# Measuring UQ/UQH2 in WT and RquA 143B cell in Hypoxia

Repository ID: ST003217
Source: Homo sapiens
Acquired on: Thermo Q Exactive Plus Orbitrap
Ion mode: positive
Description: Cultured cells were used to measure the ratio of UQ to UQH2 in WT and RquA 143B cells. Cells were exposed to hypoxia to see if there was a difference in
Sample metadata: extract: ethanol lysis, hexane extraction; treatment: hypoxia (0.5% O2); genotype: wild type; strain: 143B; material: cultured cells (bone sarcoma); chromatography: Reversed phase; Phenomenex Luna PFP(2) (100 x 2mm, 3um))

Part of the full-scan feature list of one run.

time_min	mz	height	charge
4.45	720.590	3.6e6	1
4.45	766.657	1.7e6	-
4.45	822.631	1.4e6	1
4.45	848.643	1.2e6	1
4.45	774.622	1.1e6	-
4.45	718.574	1.1e6	1
4.45	754.547	8.2e5	-
4.45	794.579	6.0e5	-
4.45	820.623	5.6e5	-
4.45	742.575	5.5e5	-
4.45	836.618	4.7e5	1
4.45	624.565	3.5e5	1
4.45	838.649	6.0e5	-
4.45	600.433	4.4e5	1
4.45	625.445	3.5e5	1
4.45	760.585	1.4e7	-
4.45	788.614	1.3e7	-
4.45	786.593	8.0e6	1
4.45	784.687	4.0e6	1
4.45	706.535	3.2e6	-
4.45	814.623	2.1e6	-
4.45	815.648	9.1e5	-
4.45	770.603	8.4e5	-
4.45	858.683	8.3e5	-
4.45	745.593	5.2e5	-
4.45	692.557	4.2e5	-
4.45	722.604	3.8e5	-
4.45	717.562	2.2e5	-
4.46	633.507	2.1e5	1
4.46	659.610	1.8e5	1
4.46	762.598	4.9e6	-
4.46	843.630	2.2e6	1
4.46	604.605	1.2e6	1
4.46	767.677	1.1e6	1
4.46	778.568	5.7e5	-
4.46	622.614	3.7e5	-
4.46	752.559	3.4e5	-
4.46	839.657	3.1e5	-
4.46	704.579	4.9e5	-
4.46	771.605	3.8e5	-
4.46	728.537	3.6e5	1
4.46	846.639	2.5e5	-
4.46	799.551	2.0e5	-
4.46	994.723	1.8e5	1
4.46	863.680	2.1e5	-
4.46	668.596	2.0e5	-
4.46	707.540	1.4e6	1
4.46	755.561	6.8e5	-
4.46	716.558	4.3e5	-
4.46	816.696	3.8e5	-
4.46	799.653	2.0e5	-
4.46	781.580	1.5e7	1
4.46	789.619	6.2e6	1
4.46	761.588	6.0e6	-
4.46	810.694	5.1e6	1
4.46	807.600	5.0e6	-
4.46	759.573	4.2e6	-
4.46	808.576	3.9e6	1
4.46	733.557	3.9e6	-
4.46	772.622	3.2e6	-
4.46	792.691	2.4e6	1
4.46	763.603	1.9e6	-
4.46	796.599	1.4e6	-
4.46	797.557	1.3e6	1
4.46	705.595	9.2e5	-
4.46	794.600	5.7e5	-
4.46	648.630	4.9e5	1
4.46	996.731	4.7e5	1
4.46	851.660	4.3e5	-
4.46	764.516	3.7e5	-
4.46	800.621	3.3e5	-
4.46	864.654	3.0e5	-
4.46	839.634	2.3e5	-
4.47	813.702	3.9e6	-
4.47	776.629	1.6e6	1
4.47	974.747	3.9e5	-
4.47	840.649	3.0e5	-
4.47	703.575	9.9e5	-
4.47	690.543	4.9e5	-
4.47	732.554	8.6e6	-
4.47	808.598	3.7e6	-
4.47	650.646	2.3e6	-
4.47	802.639	6.9e5	1
4.47	804.584	3.2e5	-
4.47	837.683	4.3e5	-
4.47	805.598	2.1e5	-
4.47	812.700	7.1e6	-
4.47	753.583	1.8e6	-
4.47	749.622	4.0e5	-
4.47	667.530	2.2e5	-
4.48	834.681	1.0e7	1
4.48	758.570	8.8e6	-
4.48	773.626	1.6e6	-
4.48	836.700	1.6e6	-
4.48	754.571	1.3e6	-
4.48	744.589	1.1e6	-
4.48	651.650	1.1e6	1
4.48	641.512	4.1e5	1
4.48	605.549	3.2e5	-
4.48	859.678	3.1e5	-
